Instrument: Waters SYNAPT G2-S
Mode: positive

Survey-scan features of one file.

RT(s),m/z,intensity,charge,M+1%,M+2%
459,258.096,8.1e2,-,-,-
459,310.175,6.9e2,-,-,-
459,255.084,6.8e2,-,-,-
459,290.133,5.5e2,-,-,-
459,312.107,4.9e2,-,-,-
459,194.045,4.5e2,-,-,-
459,135.044,4.3e2,-,-,-
459,448.190,4.0e2,-,-,-
459,472.107,3.8e2,-,-,-
460,284.330,9.6e2,-,-,-
460,317.170,9.1e2,-,-,-
460,126.022,8.2e2,-,-,-
460,377.167,7.7e2,-,-,-
460,232.128,4.6e2,-,-,-
460,197.080,4.6e2,-,-,-
460,383.074,3.9e2,-,-,-
460,177.039,3.8e2,-,-,-
460,155.070,3.8e2,-,-,-
461,340.008,1.2e3,-,-,-
461,793.439,6.6e2,2,78,-
461,129.066,5.6e2,-,-,-
461,168.032,5.1e2,-,-,-
461,102.055,4.3e2,-,-,-
461,141.018,4.3e2,-,-,-
462,142.050,2.0e3,-,-,-
462,204.032,1.7e3,-,-,-
462,603.097,1.5e3,-,-,-
462,324.035,1.0e3,-,-,-
462,124.039,7.4e2,-,-,-
462,170.044,4.5e2,-,-,-
463,270.100,9.5e2,-,-,-
463,178.016,4.9e2,-,-,-
463,318.152,4.6e2,-,-,-
463,542.260,4.6e2,-,-,-
463,203.054,3.8e2,-,-,-
463,615.168,3.8e2,-,-,-
464,360.127,9.5e2,-,-,-
464,231.085,8.8e2,-,-,-
464,195.043,8.7e2,-,-,-
464,455.114,4.4e2,-,-,-
465,213.075,2.2e3,1,16,-
465,241.048,1.9e3,-,-,-
465,408.177,1.2e3,1,26,-
465,129.055,8.5e2,-,-,-
465,247.129,7.8e2,-,-,-
465,261.143,7.6e2,-,-,-
465,467.248,6.5e2,-,-,-
465,197.140,4.6e2,-,-,-
465,330.117,4.0e2,-,-,-
465,148.060,3.9e2,-,-,-
466,568.269,1.2e3,-,-,-
466,259.139,1.0e3,-,-,-
466,213.087,8.3e2,-,-,-
466,177.123,6.9e2,-,-,-
466,248.086,5.8e2,-,-,-
466,798.956,5.6e2,-,-,-
466,275.158,5.0e2,-,-,-
466,295.102,4.5e2,-,-,-
466,514.531,4.3e2,-,-,-
467,319.160,1.9e3,-,-,-
467,447.090,1.6e3,-,-,-
467,384.150,1.5e3,-,-,-
467,155.081,1.2e3,-,-,-
467,334.336,9.4e2,-,-,-
467,302.134,9.3e2,-,-,-
467,598.281,5.6e2,-,-,-
467,246.144,4.8e2,-,-,-
467,182.081,4.6e2,-,-,-
467,292.101,4.6e2,-,-,-
467,244.138,4.4e2,-,-,-
467,336.105,4.2e2,-,-,-
468,231.097,2.2e3,-,-,-
468,196.060,1.6e3,-,-,-
468,271.059,1.4e3,-,-,-
468,351.174,1.2e3,-,-,-
468,410.166,1.1e3,-,-,-
468,311.122,1.1e3,-,-,-
468,376.195,6.1e2,-,-,-
468,623.119,5.4e2,-,-,-
468,211.143,4.7e2,-,-,-
468,276.106,4.4e2,-,-,-
468,195.076,3.8e2,-,-,-
470,252.072,1.7e3,1,22,-
470,192.102,1.4e3,-,-,-
470,179.070,1.0e3,-,-,-
470,171.076,9.3e2,-,-,-
470,333.165,8.7e2,-,-,-
470,320.168,5.2e2,-,-,-
470,281.109,5.1e2,-,-,-
470,339.149,4.9e2,-,-,-
470,410.160,4.4e2,-,-,-
470,194.118,4.4e2,-,-,-
470,295.127,4.3e2,-,-,-
470,177.068,4.0e2,-,-,-
470,297.092,3.8e2,-,-,-
471,317.170,1.1e3,-,-,-
471,111.055,4.1e2,-,-,-
471,342.200,3.9e2,-,-,-
472,281.113,6.6e2,-,-,-
472,352.184,5.8e2,-,-,-
